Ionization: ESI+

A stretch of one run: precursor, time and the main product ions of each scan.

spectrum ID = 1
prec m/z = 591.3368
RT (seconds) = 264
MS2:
- 123.0447: 48
- 147.0999: 37
- 171.1015: 38
- 335.1810: 39
- 385.2165: 44
- 387.2458: 45
- 415.2364: 75
- 588.3710: 41
- 589.2991: 100
- 589.3292: 78

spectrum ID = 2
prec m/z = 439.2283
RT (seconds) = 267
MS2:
- 139.1150: 6
- 199.0633: 5
- 294.1130: 16
- 312.1202: 7
- 423.1246: 6
- 425.2493: 6
- 436.2773: 6
- 437.2506: 18
- 437.2845: 9
- 439.2296: 100

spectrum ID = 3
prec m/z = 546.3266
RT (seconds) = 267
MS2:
- 89.0613: 51
- 125.0985: 71
- 171.0936: 56
- 227.1283: 100
- 415.2295: 53
- 436.2298: 48
- 526.3784: 42
- 527.2772: 62
- 543.2720: 56
- 544.3303: 47

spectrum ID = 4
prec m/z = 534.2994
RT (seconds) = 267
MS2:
- 123.0786: 72
- 133.0855: 68
- 185.0866: 77
- 189.1152: 71
- 227.1302: 85
- 245.1350: 87
- 360.1850: 71
- 419.2406: 100
- 531.2616: 95
- 531.2982: 83

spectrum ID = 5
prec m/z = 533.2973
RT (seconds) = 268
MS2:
- 155.1052: 19
- 245.1435: 19
- 369.2231: 18
- 373.1888: 18
- 387.2364: 31
- 419.2346: 18
- 515.2844: 29
- 531.2523: 43
- 531.2983: 74
- 533.3042: 100

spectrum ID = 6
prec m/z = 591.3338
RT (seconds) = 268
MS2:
- 89.0588: 60
- 115.0765: 64
- 125.0930: 47
- 189.1110: 60
- 379.2104: 81
- 431.2310: 60
- 555.3206: 52
- 556.3307: 52
- 573.3300: 61
- 589.3199: 100

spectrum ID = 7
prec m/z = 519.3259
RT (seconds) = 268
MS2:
- 95.0821: 14
- 111.0764: 18
- 207.1359: 13
- 293.2174: 12
- 373.2380: 14
- 501.3184: 20
- 517.2356: 15
- 517.2772: 59
- 517.3070: 64
- 519.3220: 100

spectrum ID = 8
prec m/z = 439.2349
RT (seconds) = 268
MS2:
- 117.0898: 4
- 139.1122: 4
- 167.1095: 4
- 189.1048: 4
- 209.1213: 4
- 294.1158: 11
- 312.1270: 7
- 436.2834: 5
- 437.2470: 15
- 439.2293: 100

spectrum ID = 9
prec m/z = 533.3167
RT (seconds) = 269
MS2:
- 89.0601: 16
- 143.1060: 17
- 227.1248: 17
- 369.2293: 16
- 393.2195: 16
- 419.2378: 32
- 496.3282: 17
- 531.2955: 100
- 531.3748: 17
- 531.7779: 17

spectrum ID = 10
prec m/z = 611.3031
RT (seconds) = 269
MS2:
- 89.0605: 6
- 124.0837: 7
- 133.0824: 7
- 173.1176: 7
- 195.0860: 7
- 438.2229: 8
- 608.3487: 11
- 609.3271: 27
- 609.6964: 6
- 611.3053: 100

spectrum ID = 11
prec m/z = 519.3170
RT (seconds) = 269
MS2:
- 173.0988: 19
- 225.0988: 21
- 227.1175: 20
- 361.2368: 20
- 373.2395: 20
- 501.2957: 23
- 504.3396: 18
- 517.2377: 23
- 517.2851: 100
- 517.3204: 56

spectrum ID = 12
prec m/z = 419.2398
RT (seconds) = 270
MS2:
- 227.1268: 10
- 229.1447: 12
- 233.1140: 7
- 245.1327: 5
- 303.1588: 5
- 399.2406: 8
- 417.1948: 6
- 417.2246: 9
- 417.2657: 16
- 419.2379: 100

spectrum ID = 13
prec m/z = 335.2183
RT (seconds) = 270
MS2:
- 172.0696: 10
- 184.0702: 12
- 212.0963: 8
- 248.1237: 9
- 311.0776: 10
- 317.1725: 11
- 317.2097: 10
- 333.1675: 23
- 333.2079: 21
- 335.2195: 100

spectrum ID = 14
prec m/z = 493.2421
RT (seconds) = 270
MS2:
- 115.0738: 4
- 163.1162: 6
- 179.1062: 4
- 189.0906: 4
- 197.1405: 4
- 249.1083: 9
- 305.1368: 9
- 473.2862: 5
- 491.2678: 19
- 493.2404: 100

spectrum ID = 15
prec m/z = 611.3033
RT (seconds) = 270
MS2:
- 147.0974: 10
- 163.0772: 9
- 245.1388: 10
- 415.2401: 11
- 437.2140: 9
- 608.3602: 14
- 608.8276: 8
- 609.2903: 23
- 609.3264: 35
- 611.3047: 100

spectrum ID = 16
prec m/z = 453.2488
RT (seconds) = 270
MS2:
- 153.0907: 9
- 209.1163: 14
- 257.1085: 10
- 277.1813: 11
- 302.1562: 9
- 419.2476: 11
- 450.2646: 18
- 451.1708: 16
- 451.2673: 73
- 453.2465: 100

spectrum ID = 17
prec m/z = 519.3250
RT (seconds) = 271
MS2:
- 173.0974: 10
- 179.1025: 11
- 227.1344: 10
- 319.1893: 10
- 359.1994: 16
- 499.3009: 10
- 516.3048: 14
- 517.2091: 11
- 517.3089: 52
- 519.3257: 100

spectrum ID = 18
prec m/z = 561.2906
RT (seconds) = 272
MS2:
- 213.1146: 80
- 221.1369: 44
- 227.1262: 37
- 373.1873: 41
- 387.1983: 43
- 401.2150: 80
- 525.2725: 92
- 543.2816: 47
- 559.2970: 100
- 559.3163: 95

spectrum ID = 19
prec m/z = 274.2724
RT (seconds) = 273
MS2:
- 124.9890: 7
- 150.0988: 9
- 167.1250: 7
- 181.1047: 9
- 201.0663: 9
- 202.1151: 9
- 209.1133: 7
- 215.1406: 8
- 231.1105: 8
- 274.2745: 100

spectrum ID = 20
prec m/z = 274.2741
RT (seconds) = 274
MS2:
- 141.0945: 6
- 184.0743: 7
- 213.1600: 5
- 233.0529: 3
- 243.1404: 4
- 251.0734: 6
- 254.1057: 4
- 256.2598: 6
- 263.1349: 5
- 274.2737: 100

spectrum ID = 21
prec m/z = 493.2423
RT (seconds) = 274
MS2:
- 121.0662: 6
- 147.1178: 5
- 163.0740: 4
- 179.1076: 3
- 235.1324: 4
- 475.2572: 3
- 490.2736: 5
- 491.2523: 8
- 491.2988: 13
- 493.2430: 100

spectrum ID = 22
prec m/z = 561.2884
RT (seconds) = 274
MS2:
- 89.0582: 33
- 177.1168: 27
- 213.1125: 35
- 227.1290: 54
- 397.2267: 46
- 525.2816: 36
- 540.3589: 26
- 541.3327: 28
- 558.3117: 32
- 559.3215: 100

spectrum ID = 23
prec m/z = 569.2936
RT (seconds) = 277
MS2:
- 125.0970: 13
- 381.1837: 8
- 395.2031: 5
- 415.2415: 5
- 485.2518: 4
- 549.3223: 6
- 566.2964: 7
- 566.3726: 18
- 567.3219: 10
- 569.2928: 100

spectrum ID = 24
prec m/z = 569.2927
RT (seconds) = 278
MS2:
- 89.0629: 15
- 97.0634: 15
- 199.0971: 15
- 381.1866: 20
- 409.2206: 19
- 415.2340: 22
- 566.3132: 13
- 566.3710: 46
- 567.3055: 45
- 569.2944: 100

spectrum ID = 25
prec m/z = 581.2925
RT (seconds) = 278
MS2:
- 133.0838: 16
- 184.0713: 11
- 207.0986: 12
- 267.1653: 10
- 437.2459: 13
- 521.2917: 11
- 565.3753: 11
- 578.3404: 26
- 579.3500: 100
- 581.2986: 79

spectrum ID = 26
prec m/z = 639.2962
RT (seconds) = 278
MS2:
- 89.0588: 14
- 95.0483: 12
- 227.1259: 15
- 307.1752: 18
- 335.2389: 13
- 349.2224: 16
- 636.3818: 23
- 637.3528: 32
- 637.4137: 17
- 639.3004: 100

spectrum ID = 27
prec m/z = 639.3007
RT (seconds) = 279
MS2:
- 133.0991: 19
- 177.1115: 14
- 211.0942: 25
- 219.1290: 17
- 451.1954: 19
- 636.3378: 19
- 636.3997: 24
- 637.3148: 29
- 637.4008: 45
- 639.2994: 100

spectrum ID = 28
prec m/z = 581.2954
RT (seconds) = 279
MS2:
- 209.0748: 10
- 227.1258: 14
- 227.1810: 10
- 297.1918: 9
- 363.2175: 10
- 364.2118: 9
- 578.2894: 12
- 578.3351: 20
- 579.3480: 100
- 581.2884: 49

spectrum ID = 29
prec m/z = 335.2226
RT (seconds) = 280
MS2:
- 93.0704: 3
- 107.0861: 3
- 109.0670: 4
- 123.0466: 5
- 171.0379: 4
- 263.0779: 5
- 301.1964: 4
- 333.1622: 5
- 333.2063: 7
- 335.2188: 100

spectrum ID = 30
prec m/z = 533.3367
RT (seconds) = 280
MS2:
- 133.0877: 28
- 175.0984: 30
- 189.1119: 23
- 245.1268: 22
- 373.2295: 43
- 387.2328: 33
- 513.2717: 21
- 515.3193: 67
- 531.2944: 100
- 531.3715: 33

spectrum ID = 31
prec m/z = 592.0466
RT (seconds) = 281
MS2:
- 146.0912: 61
- 155.1010: 53
- 175.0960: 54
- 177.1089: 56
- 231.1215: 64
- 401.2198: 63
- 419.2077: 79
- 589.2964: 86
- 589.3452: 97
- 590.3259: 100

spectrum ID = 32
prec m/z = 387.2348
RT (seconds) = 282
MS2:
- 143.1692: 8
- 151.1133: 8
- 207.1366: 9
- 256.1146: 7
- 262.1252: 10
- 288.7042: 7
- 367.2874: 8
- 385.2274: 14
- 385.2778: 8
- 387.2360: 100

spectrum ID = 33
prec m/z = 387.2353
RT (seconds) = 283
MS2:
- 85.0288: 5
- 147.1148: 8
- 186.1128: 6
- 205.0905: 6
- 238.9840: 6
- 308.1748: 6
- 326.3123: 6
- 383.1833: 6
- 385.2068: 7
- 387.2382: 100

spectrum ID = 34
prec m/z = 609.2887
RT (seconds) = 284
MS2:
- 115.0764: 5
- 123.0415: 5
- 133.0853: 13
- 147.1014: 5
- 189.1099: 6
- 227.1268: 6
- 606.3357: 7
- 606.4052: 7
- 607.3451: 21
- 609.2867: 100

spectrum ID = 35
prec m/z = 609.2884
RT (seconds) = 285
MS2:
- 115.0741: 6
- 124.0802: 6
- 279.1767: 7
- 421.1846: 6
- 423.1947: 9
- 424.2070: 8
- 606.3288: 6
- 607.3254: 14
- 607.3747: 12
- 609.2880: 100

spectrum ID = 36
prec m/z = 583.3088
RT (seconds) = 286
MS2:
- 89.0587: 6
- 133.0855: 4
- 227.1270: 6
- 395.1992: 5
- 413.2176: 6
- 569.2941: 4
- 580.3448: 6
- 581.2985: 9
- 581.3549: 12
- 583.3113: 100

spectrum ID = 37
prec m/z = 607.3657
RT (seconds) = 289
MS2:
- 149.0587: 8
- 173.0989: 9
- 177.1124: 13
- 363.1607: 8
- 395.2432: 10
- 589.3132: 8
- 604.3507: 14
- 605.3218: 33
- 605.3654: 32
- 607.3687: 100

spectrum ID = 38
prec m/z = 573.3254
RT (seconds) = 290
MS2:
- 133.0843: 25
- 171.1033: 40
- 189.1087: 29
- 227.1354: 39
- 413.2210: 34
- 553.3311: 30
- 555.3163: 100
- 556.3272: 37
- 571.3406: 26
- 573.3210: 34

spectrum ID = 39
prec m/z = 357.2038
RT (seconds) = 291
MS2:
- 97.0664: 8
- 139.0526: 7
- 155.1255: 9
- 166.0401: 9
- 223.1254: 7
- 235.0982: 7
- 261.1866: 8
- 304.2618: 9
- 355.2800: 7
- 357.2055: 100

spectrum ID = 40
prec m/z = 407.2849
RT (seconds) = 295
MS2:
- 121.0392: 21
- 121.0938: 9
- 131.9587: 8
- 207.0415: 12
- 233.1531: 8
- 374.1758: 8
- 389.2485: 22
- 405.2272: 26
- 405.2919: 9
- 407.2888: 100

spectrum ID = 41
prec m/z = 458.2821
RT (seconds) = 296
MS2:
- 132.0904: 85
- 139.0061: 88
- 155.1049: 81
- 161.1317: 75
- 165.0846: 100
- 188.1065: 85
- 245.0682: 81
- 247.0801: 90
- 443.2581: 79
- 456.2548: 88

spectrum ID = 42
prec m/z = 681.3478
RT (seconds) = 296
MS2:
- 115.0776: 12
- 163.1139: 12
- 227.1266: 12
- 246.1442: 12
- 291.1093: 14
- 437.2101: 20
- 678.3530: 15
- 679.3381: 25
- 679.4623: 100
- 681.3431: 96

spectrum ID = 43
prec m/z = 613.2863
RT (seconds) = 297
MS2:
- 89.0607: 18
- 155.1032: 14
- 193.1120: 13
- 263.0800: 25
- 355.2022: 13
- 425.1821: 17
- 441.2501: 17
- 597.3224: 27
- 610.3010: 17
- 611.3115: 100

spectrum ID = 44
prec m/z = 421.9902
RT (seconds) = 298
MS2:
- 158.9777: 14
- 159.9769: 9
- 160.9726: 100
- 161.9752: 17
- 162.9690: 60
- 163.9733: 12
- 229.0082: 11
- 418.9859: 24
- 419.9898: 64
- 421.9889: 23

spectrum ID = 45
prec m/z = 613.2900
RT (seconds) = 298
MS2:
- 97.0652: 15
- 133.0842: 19
- 177.1107: 28
- 227.1279: 29
- 245.0688: 38
- 425.1752: 20
- 426.1892: 18
- 610.3219: 17
- 611.3098: 41
- 613.2888: 100

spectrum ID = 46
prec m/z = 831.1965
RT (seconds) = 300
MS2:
- 158.9759: 39
- 160.9736: 18
- 162.9711: 7
- 227.0159: 6
- 414.9930: 100
- 415.9978: 22
- 416.9888: 97
- 417.9933: 26
- 418.9861: 46
- 420.9875: 6

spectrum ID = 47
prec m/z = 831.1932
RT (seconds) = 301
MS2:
- 158.9760: 37
- 160.9720: 20
- 414.9937: 91
- 415.9958: 24
- 416.9892: 100
- 417.9923: 21
- 418.9862: 52
- 419.9912: 6
- 420.9846: 7
- 437.1979: 5

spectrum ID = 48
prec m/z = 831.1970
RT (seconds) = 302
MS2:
- 158.9752: 34
- 160.9733: 11
- 414.9945: 88
- 415.9952: 18
- 416.9902: 100
- 417.9888: 11
- 418.9885: 50
- 419.9891: 15
- 420.9775: 9
- 829.4634: 6

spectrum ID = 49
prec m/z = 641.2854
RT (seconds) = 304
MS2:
- 124.0808: 9
- 227.1288: 20
- 263.0815: 26
- 453.1837: 22
- 471.1847: 26
- 637.4080: 12
- 638.3696: 10
- 638.8871: 13
- 639.3369: 25
- 641.2857: 100

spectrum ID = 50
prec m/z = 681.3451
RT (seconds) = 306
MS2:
- 89.0612: 5
- 133.0855: 11
- 493.2429: 5
- 677.4249: 4
- 678.3172: 4
- 678.3526: 5
- 678.4292: 4
- 679.3900: 13
- 679.4582: 48
- 681.3479: 100

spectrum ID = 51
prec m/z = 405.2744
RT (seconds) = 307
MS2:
- 127.1129: 9
- 155.0025: 10
- 166.0924: 11
- 189.1588: 16
- 207.0381: 11
- 327.1429: 9
- 372.0903: 9
- 403.2418: 9
- 403.2797: 21
- 405.2695: 100

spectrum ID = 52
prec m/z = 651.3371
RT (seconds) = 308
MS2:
- 133.0833: 18
- 146.0900: 10
- 163.1095: 12
- 215.1371: 14
- 335.2058: 10
- 463.2332: 12
- 648.3536: 14
- 649.3438: 28
- 649.3918: 11
- 651.3386: 100

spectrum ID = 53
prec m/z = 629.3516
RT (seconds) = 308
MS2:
- 89.0584: 24
- 125.0922: 29
- 177.1095: 24
- 227.1262: 26
- 387.2403: 71
- 441.2527: 60
- 469.2403: 52
- 611.3463: 87
- 626.3180: 65
- 627.3239: 100

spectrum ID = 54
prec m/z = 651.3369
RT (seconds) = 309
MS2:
- 89.0571: 10
- 163.0719: 9
- 177.1121: 14
- 192.1312: 11
- 463.2274: 15
- 648.3340: 10
- 648.4108: 13
- 649.3202: 16
- 649.3616: 22
- 651.3350: 100

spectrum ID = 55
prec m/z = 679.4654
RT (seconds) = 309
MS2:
- 89.0580: 19
- 129.0924: 10
- 133.0863: 13
- 184.0748: 35
- 293.2012: 13
- 676.4075: 22
- 677.3507: 29
- 677.3853: 30
- 677.4440: 31
- 679.4573: 100

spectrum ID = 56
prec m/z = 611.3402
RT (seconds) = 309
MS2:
- 89.0603: 14
- 153.0909: 9
- 423.2371: 13
- 427.2331: 10
- 579.3179: 9
- 595.3396: 11
- 597.3218: 9
- 608.3132: 9
- 609.3424: 22
- 611.3412: 100

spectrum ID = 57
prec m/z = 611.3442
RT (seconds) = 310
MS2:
- 133.0861: 11
- 163.0772: 10
- 198.0271: 8
- 227.1255: 25
- 409.2165: 10
- 597.3378: 8
- 608.3621: 8
- 609.3253: 46
- 609.3757: 21
- 611.3389: 100

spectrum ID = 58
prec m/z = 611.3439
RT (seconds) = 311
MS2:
- 89.0593: 12
- 133.0877: 16
- 177.1097: 13
- 221.1392: 12
- 409.2209: 12
- 597.3314: 10
- 609.2892: 11
- 609.3300: 25
- 609.3900: 13
- 611.3422: 100

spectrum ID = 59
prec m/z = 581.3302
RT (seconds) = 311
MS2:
- 127.0772: 12
- 143.1045: 10
- 171.0993: 10
- 177.1116: 13
- 279.1182: 11
- 425.2153: 10
- 578.2715: 14
- 578.3491: 22
- 579.3441: 64
- 581.3311: 100

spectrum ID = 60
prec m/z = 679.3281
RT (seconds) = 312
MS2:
- 89.0560: 13
- 161.0964: 10
- 177.1092: 17
- 184.0710: 19
- 227.1280: 9
- 367.1675: 8
- 437.2163: 16
- 491.2263: 23
- 677.3830: 46
- 679.3274: 100

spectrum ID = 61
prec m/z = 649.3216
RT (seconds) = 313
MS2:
- 89.0590: 8
- 161.0930: 6
- 227.1288: 8
- 333.1848: 6
- 432.2791: 6
- 461.2098: 10
- 462.2188: 7
- 647.3425: 7
- 647.3966: 14
- 649.3188: 100

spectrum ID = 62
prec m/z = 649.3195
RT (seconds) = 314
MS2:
- 89.0574: 6
- 133.0867: 13
- 179.1117: 6
- 184.0743: 4
- 227.1275: 5
- 249.1103: 5
- 475.2294: 7
- 647.3627: 11
- 647.3979: 13
- 649.3200: 100

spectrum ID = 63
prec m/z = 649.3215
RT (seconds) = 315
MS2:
- 160.1120: 11
- 204.1026: 10
- 205.0816: 10
- 227.1296: 14
- 395.2188: 12
- 613.3599: 14
- 646.3793: 24
- 647.3397: 36
- 647.4182: 19
- 649.3167: 100

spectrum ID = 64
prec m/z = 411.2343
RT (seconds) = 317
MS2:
- 99.0800: 4
- 151.1022: 7
- 155.1059: 5
- 175.1464: 4
- 285.1304: 4
- 405.1617: 6
- 409.2008: 8
- 409.2612: 12
- 409.3137: 10
- 411.2374: 100

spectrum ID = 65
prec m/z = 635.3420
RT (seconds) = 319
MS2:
- 89.0579: 13
- 133.0857: 13
- 177.1123: 7
- 249.1056: 9
- 317.2016: 9
- 460.3038: 7
- 632.3598: 10
- 633.3138: 11
- 633.3818: 24
- 635.3401: 100

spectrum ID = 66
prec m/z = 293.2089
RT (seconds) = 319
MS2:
- 96.0938: 10
- 139.0777: 8
- 153.1188: 8
- 165.0932: 10
- 177.1238: 7
- 247.1400: 10
- 247.2085: 8
- 251.0960: 8
- 275.2211: 11
- 293.2079: 100

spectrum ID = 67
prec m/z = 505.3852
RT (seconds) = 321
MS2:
- 119.0875: 7
- 225.0974: 24
- 226.0985: 6
- 350.3177: 82
- 351.3227: 18
- 502.2725: 5
- 502.3328: 5
- 503.2943: 13
- 503.3406: 14
- 505.3869: 100

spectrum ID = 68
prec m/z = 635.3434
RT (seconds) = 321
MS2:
- 125.0962: 15
- 175.1180: 13
- 177.1130: 15
- 249.1086: 10
- 349.2025: 12
- 447.2325: 16
- 475.2265: 15
- 632.4050: 11
- 633.3861: 30
- 635.3381: 100

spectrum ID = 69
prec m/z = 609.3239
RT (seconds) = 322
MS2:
- 146.0939: 13
- 197.1178: 11
- 421.2273: 10
- 437.2129: 21
- 606.3769: 11
- 606.4431: 11
- 607.3108: 12
- 607.3383: 14
- 607.3905: 21
- 609.3281: 100

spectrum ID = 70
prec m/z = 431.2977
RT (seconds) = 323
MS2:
- 133.1003: 14
- 354.1319: 9
- 405.1591: 43
- 406.1635: 16
- 423.1718: 11
- 428.1645: 14
- 429.1881: 12
- 429.2595: 10
- 429.3154: 29
- 431.2956: 100

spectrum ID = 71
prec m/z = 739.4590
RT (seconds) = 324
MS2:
- 153.0965: 10
- 411.2498: 9
- 483.3607: 9
- 723.4265: 12
- 736.3296: 11
- 736.4581: 12
- 737.3747: 27
- 737.4496: 47
- 737.5020: 100
- 739.4550: 54

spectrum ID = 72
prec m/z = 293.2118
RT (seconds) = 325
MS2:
- 85.0657: 10
- 126.0990: 9
- 151.1162: 13
- 162.1292: 10
- 184.1121: 8
- 225.1074: 10
- 275.1774: 10
- 291.1685: 8
- 291.1986: 9
- 293.2077: 100

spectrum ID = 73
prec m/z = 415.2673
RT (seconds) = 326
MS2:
- 81.0694: 5
- 114.0767: 5
- 158.9750: 10
- 207.1024: 4
- 285.1475: 5
- 337.2065: 5
- 359.6800: 6
- 413.2548: 9
- 413.2931: 7
- 415.2658: 100

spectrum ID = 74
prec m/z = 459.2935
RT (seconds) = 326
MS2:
- 97.0667: 4
- 125.0956: 5
- 145.0467: 4
- 161.1317: 5
- 282.2819: 5
- 393.2449: 4
- 438.3675: 4
- 443.3131: 4
- 457.2982: 6
- 459.2942: 100

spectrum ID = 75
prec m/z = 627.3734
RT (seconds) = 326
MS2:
- 137.0952: 16
- 177.1172: 16
- 199.1686: 20
- 227.1284: 54
- 415.2273: 20
- 439.2742: 21
- 609.3564: 17
- 624.0357: 100
- 624.3464: 82
- 625.3284: 29

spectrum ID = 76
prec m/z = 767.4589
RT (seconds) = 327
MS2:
- 117.0916: 4
- 405.2307: 7
- 437.2202: 7
- 579.3502: 9
- 630.2815: 5
- 763.4308: 7
- 764.4051: 8
- 765.4289: 22
- 765.4928: 12
- 767.4619: 100

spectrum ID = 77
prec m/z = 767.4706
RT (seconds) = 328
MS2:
- 125.0956: 3
- 199.1702: 3
- 228.1289: 3
- 437.1953: 3
- 579.3495: 6
- 729.3952: 3
- 764.4154: 4
- 765.3610: 4
- 765.4274: 15
- 767.4667: 100

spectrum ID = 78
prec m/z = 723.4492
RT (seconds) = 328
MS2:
- 133.0845: 7
- 155.1582: 4
- 184.0746: 6
- 227.1271: 9
- 385.2036: 5
- 720.4473: 4
- 721.3495: 8
- 721.3850: 8
- 721.4824: 6
- 723.4501: 100

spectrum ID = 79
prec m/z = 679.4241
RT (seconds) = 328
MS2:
- 89.0608: 11
- 133.0862: 9
- 184.0743: 10
- 368.2923: 5
- 676.2469: 5
- 676.4036: 10
- 677.3407: 9
- 677.3910: 19
- 677.4327: 16
- 679.4232: 100

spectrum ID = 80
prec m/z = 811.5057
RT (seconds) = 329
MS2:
- 86.0347: 4
- 115.0762: 4
- 227.1272: 4
- 339.2556: 5
- 807.4116: 9
- 807.5015: 3
- 808.4320: 6
- 809.4147: 5
- 809.4567: 10
- 811.5042: 100

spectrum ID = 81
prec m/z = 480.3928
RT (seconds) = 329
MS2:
- 167.1488: 6
- 199.1676: 32
- 200.1022: 12
- 281.2988: 10
- 350.3161: 85
- 351.3184: 18
- 405.1671: 7
- 412.3262: 7
- 478.4126: 16
- 480.3916: 100

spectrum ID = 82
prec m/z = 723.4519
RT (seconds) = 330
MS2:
- 131.0831: 9
- 151.0759: 13
- 199.1772: 9
- 291.1959: 9
- 397.2220: 16
- 720.4324: 11
- 721.3696: 17
- 721.4165: 23
- 721.4628: 11
- 723.4424: 100

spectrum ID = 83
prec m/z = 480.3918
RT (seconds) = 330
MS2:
- 199.1687: 6
- 200.1027: 5
- 215.1427: 6
- 281.2955: 6
- 350.3156: 30
- 351.3163: 12
- 405.1535: 5
- 477.2804: 6
- 478.4101: 25
- 480.3922: 100

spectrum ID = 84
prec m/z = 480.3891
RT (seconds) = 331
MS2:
- 200.1044: 13
- 240.2673: 9
- 295.1480: 5
- 350.3148: 45
- 351.3205: 12
- 463.2488: 6
- 473.6728: 5
- 478.2838: 10
- 478.4083: 12
- 480.3889: 100

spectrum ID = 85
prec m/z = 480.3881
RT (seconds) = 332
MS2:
- 123.0403: 5
- 200.1007: 13
- 282.2809: 6
- 283.2782: 5
- 350.3176: 43
- 351.3215: 9
- 461.5458: 4
- 478.3206: 5
- 478.4108: 31
- 480.3909: 100

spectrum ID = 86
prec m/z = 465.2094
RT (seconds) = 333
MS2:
- 133.0896: 14
- 301.1438: 13
- 385.2936: 100
- 386.2932: 24
- 419.1854: 30
- 437.1831: 34
- 442.1920: 16
- 458.1719: 17
- 460.2062: 13
- 463.2789: 17

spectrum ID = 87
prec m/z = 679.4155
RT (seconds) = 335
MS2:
- 133.1017: 7
- 163.1108: 9
- 184.0756: 16
- 213.1126: 6
- 329.1946: 6
- 491.3129: 15
- 676.3890: 7
- 677.3689: 27
- 677.4662: 8
- 679.4149: 100

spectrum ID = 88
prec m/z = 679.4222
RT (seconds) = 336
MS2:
- 149.0863: 6
- 239.1315: 6
- 250.1127: 7
- 371.1661: 11
- 491.3129: 13
- 655.4210: 6
- 657.3702: 7
- 677.3643: 41
- 677.4216: 18
- 679.4173: 100

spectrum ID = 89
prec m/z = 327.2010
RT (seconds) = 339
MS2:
- 119.0831: 27
- 167.0244: 18
- 185.0251: 30
- 203.1433: 18
- 211.0879: 18
- 275.1376: 25
- 309.2698: 20
- 325.2741: 31
- 325.3241: 24
- 327.1980: 100

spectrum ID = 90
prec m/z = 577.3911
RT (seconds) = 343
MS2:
- 147.1105: 2
- 160.1154: 2
- 175.1499: 2
- 189.1106: 2
- 205.1168: 2
- 213.1076: 2
- 557.3337: 3
- 575.2869: 10
- 575.3704: 5
- 577.3915: 100

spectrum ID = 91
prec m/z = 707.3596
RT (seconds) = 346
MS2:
- 198.1057: 10
- 325.3227: 10
- 587.4101: 15
- 686.4269: 10
- 703.4512: 11
- 703.9199: 10
- 704.4512: 15
- 705.3806: 18
- 705.4587: 19
- 707.3605: 100

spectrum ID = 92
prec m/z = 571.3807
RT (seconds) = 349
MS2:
- 155.1029: 84
- 160.9709: 78
- 221.1414: 100
- 245.1435: 65
- 313.2693: 88
- 314.2757: 66
- 349.7037: 80
- 568.8745: 68
- 569.3372: 97
- 569.3694: 93

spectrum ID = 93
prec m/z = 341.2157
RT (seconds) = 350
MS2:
- 85.1013: 8
- 91.0510: 13
- 112.0315: 7
- 172.1288: 7
- 218.0783: 7
- 282.2791: 100
- 283.2851: 10
- 326.3083: 18
- 339.2978: 42
- 341.2187: 11

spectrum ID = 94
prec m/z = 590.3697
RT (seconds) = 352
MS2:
- 133.0871: 19
- 166.0938: 9
- 177.1126: 8
- 293.2077: 8
- 307.2625: 61
- 587.3901: 16
- 587.8514: 21
- 588.3195: 10
- 588.3901: 14
- 590.3651: 100

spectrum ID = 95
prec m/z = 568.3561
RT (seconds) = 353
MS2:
- 133.0844: 28
- 177.1129: 29
- 178.0710: 14
- 225.0955: 14
- 282.2810: 19
- 307.2651: 100
- 565.3030: 45
- 565.3444: 43
- 565.8454: 22
- 566.3564: 26

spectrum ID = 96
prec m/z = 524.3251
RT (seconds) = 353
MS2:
- 89.0587: 6
- 133.0865: 5
- 177.1080: 6
- 184.0752: 4
- 199.1250: 6
- 307.2652: 29
- 308.2678: 9
- 521.3145: 11
- 521.8142: 8
- 524.3232: 100

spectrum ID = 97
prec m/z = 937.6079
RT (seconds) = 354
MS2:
- 133.0806: 1
- 271.2444: 1
- 308.2601: 1
- 325.3193: 3
- 639.3589: 1
- 823.4882: 2
- 933.5530: 1
- 933.6567: 4
- 934.6554: 2
- 937.6071: 100

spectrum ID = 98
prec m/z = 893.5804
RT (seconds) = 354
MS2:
- 307.2599: 2
- 308.2695: 2
- 325.3225: 2
- 326.3179: 1
- 595.3313: 1
- 779.4737: 2
- 780.4785: 1
- 889.6353: 2
- 890.6237: 1
- 893.5815: 100

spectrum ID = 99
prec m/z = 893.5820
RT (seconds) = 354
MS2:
- 133.0840: 1
- 307.2638: 1
- 308.2679: 2
- 325.3229: 2
- 385.1836: 1
- 595.3273: 1
- 779.4881: 1
- 889.6328: 4
- 890.6256: 2
- 893.5801: 100

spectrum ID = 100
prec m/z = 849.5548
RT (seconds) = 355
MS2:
- 308.2718: 1
- 325.3204: 4
- 326.3259: 1
- 551.3033: 2
- 735.4507: 2
- 845.6044: 2
- 846.6276: 1
- 847.4771: 1
- 847.5130: 1
- 849.5555: 100

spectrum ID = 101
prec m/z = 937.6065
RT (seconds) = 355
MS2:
- 307.2688: 2
- 308.2665: 2
- 325.3296: 3
- 639.3538: 2
- 711.4005: 1
- 823.4944: 2
- 824.5104: 2
- 933.6537: 4
- 934.6502: 3
- 937.6081: 100

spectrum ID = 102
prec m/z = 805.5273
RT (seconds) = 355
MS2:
- 307.2688: 2
- 308.2650: 3
- 325.3181: 2
- 691.4254: 1
- 707.4900: 1
- 801.4951: 2
- 801.5665: 2
- 802.4995: 2
- 802.5542: 1
- 805.5291: 100

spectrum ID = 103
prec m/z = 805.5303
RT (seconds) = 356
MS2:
- 307.2640: 1
- 308.2710: 1
- 325.3200: 3
- 326.3199: 1
- 433.1927: 2
- 801.4706: 1
- 801.5816: 2
- 802.5740: 1
- 803.4131: 1
- 805.5289: 100

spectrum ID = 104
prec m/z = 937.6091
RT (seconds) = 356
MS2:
- 133.0822: 2
- 233.0703: 1
- 325.3251: 4
- 639.3594: 2
- 640.3453: 2
- 933.6602: 3
- 934.7507: 2
- 935.5262: 1
- 935.5723: 3
- 937.6074: 100

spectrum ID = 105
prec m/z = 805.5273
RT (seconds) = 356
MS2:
- 325.3184: 3
- 622.8972: 2
- 691.4172: 3
- 801.5770: 3
- 802.4807: 2
- 802.5760: 2
- 803.4118: 2
- 803.4622: 3
- 803.5491: 2
- 805.5286: 100

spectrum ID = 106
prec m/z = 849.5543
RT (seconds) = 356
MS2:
- 89.0603: 2
- 171.0984: 2
- 308.2701: 3
- 325.3215: 7
- 326.3263: 2
- 551.2959: 2
- 736.4567: 2
- 846.5998: 2
- 847.5059: 3
- 849.5576: 100

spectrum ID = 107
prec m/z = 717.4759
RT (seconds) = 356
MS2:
- 89.0614: 3
- 90.0633: 3
- 177.1124: 5
- 276.1517: 3
- 325.3211: 6
- 534.3287: 4
- 603.3809: 4
- 677.4076: 5
- 715.4413: 4
- 717.4742: 100

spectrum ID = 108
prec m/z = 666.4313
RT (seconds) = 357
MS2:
- 89.0596: 49
- 124.0798: 50
- 133.0868: 71
- 199.1274: 48
- 243.1479: 43
- 307.2668: 100
- 655.9243: 52
- 663.4055: 72
- 663.9179: 90
- 664.4387: 88

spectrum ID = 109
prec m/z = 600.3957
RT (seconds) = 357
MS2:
- 89.0590: 72
- 117.0918: 64
- 133.0846: 77
- 155.0995: 61
- 177.1110: 100
- 243.1509: 36
- 589.3932: 66
- 597.8955: 44
- 598.3939: 83
- 598.6927: 40

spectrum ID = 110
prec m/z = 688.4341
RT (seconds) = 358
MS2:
- 89.0586: 12
- 133.0845: 4
- 221.1407: 8
- 232.1280: 4
- 265.1613: 5
- 677.9370: 5
- 685.4246: 6
- 685.9436: 17
- 686.4555: 14
- 688.4274: 100

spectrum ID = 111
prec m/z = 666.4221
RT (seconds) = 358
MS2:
- 89.0584: 4
- 133.0853: 13
- 155.0958: 6
- 177.1120: 10
- 221.1392: 11
- 265.1644: 5
- 663.4298: 8
- 663.9377: 28
- 664.4417: 17
- 666.4195: 100

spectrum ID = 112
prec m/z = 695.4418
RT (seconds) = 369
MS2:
- 89.0610: 5
- 133.0873: 9
- 177.1131: 7
- 199.1285: 4
- 221.1362: 6
- 684.4504: 4
- 692.4282: 8
- 692.9585: 22
- 693.4741: 75
- 695.4368: 100

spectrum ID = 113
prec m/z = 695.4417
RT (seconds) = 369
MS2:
- 89.0594: 6
- 133.0852: 9
- 155.0995: 3
- 177.1132: 5
- 221.1383: 3
- 243.1508: 4
- 692.4364: 4
- 692.9636: 15
- 693.4713: 67
- 695.4366: 100

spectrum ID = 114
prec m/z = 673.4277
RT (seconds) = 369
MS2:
- 89.0610: 8
- 133.0848: 7
- 177.1126: 7
- 243.1520: 3
- 265.1637: 4
- 662.4373: 4
- 670.4063: 6
- 670.9439: 20
- 671.4466: 21
- 673.4250: 100

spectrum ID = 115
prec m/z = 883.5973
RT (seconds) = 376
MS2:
- 371.3273: 1
- 879.6427: 2
- 880.6523: 1
- 881.5720: 2
- 883.5945: 100

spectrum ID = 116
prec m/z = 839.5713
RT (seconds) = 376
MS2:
- 89.0584: 1
- 393.3010: 1
- 835.6105: 1
- 836.5741: 1
- 836.6309: 1
- 837.5525: 5
- 839.5695: 100

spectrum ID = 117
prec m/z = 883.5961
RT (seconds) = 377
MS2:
- 879.6387: 2
- 880.6496: 2
- 881.5880: 2
- 881.6782: 1
- 883.5969: 100

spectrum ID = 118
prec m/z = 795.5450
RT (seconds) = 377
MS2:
- 177.1169: 1
- 791.5898: 1
- 793.5313: 4
- 795.5433: 100
